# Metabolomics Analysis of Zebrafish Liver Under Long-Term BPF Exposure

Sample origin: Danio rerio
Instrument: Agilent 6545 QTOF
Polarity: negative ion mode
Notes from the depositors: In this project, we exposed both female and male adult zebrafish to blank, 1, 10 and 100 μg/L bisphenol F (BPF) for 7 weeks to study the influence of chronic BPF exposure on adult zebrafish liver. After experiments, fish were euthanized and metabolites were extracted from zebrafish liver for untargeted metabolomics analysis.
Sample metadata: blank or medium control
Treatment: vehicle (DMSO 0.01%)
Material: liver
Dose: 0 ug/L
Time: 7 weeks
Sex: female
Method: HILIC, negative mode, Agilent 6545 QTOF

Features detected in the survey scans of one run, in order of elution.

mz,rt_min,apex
240.0,7.34,2.9e2
87.0,7.44,2.9e2
695.1,7.47,4.5e2
256.2,7.57,3.5e2
314.9,7.59,2.8e2
121.0,7.60,2.5e2
176.9,7.64,3.4e2
305.0,7.65,4.0e2
334.9,7.65,3.4e2
272.9,7.65,3.1e2
85.0,7.69,3.1e2
322.0,7.70,3.5e2
81.0,7.70,2.7e2
417.0,7.74,3.2e2
763.2,7.77,3.8e2
306.1,7.77,3.0e2
256.2,7.79,2.7e2
237.0,7.80,4.2e2
535.0,7.80,3.5e2
166.1,7.82,3.2e2
445.1,7.87,4.0e2
161.0,7.88,4.1e2
209.0,7.98,4.5e2
87.0,8.00,3.2e2
143.1,8.03,3.1e2
116.9,8.05,3.9e2
147.0,8.05,2.6e2
83.0,8.10,4.4e2
85.0,8.18,3.2e2
372.0,8.20,3.8e2
89.0,8.22,4.0e2
742.1,8.22,2.7e2
588.1,8.30,3.7e2
436.8,8.40,4.3e2
338.8,8.40,3.7e2
374.8,8.40,3.5e2
300.9,8.40,3.4e2
320.8,8.45,3.7e2
244.9,8.53,3.2e2
85.0,8.55,4.4e2
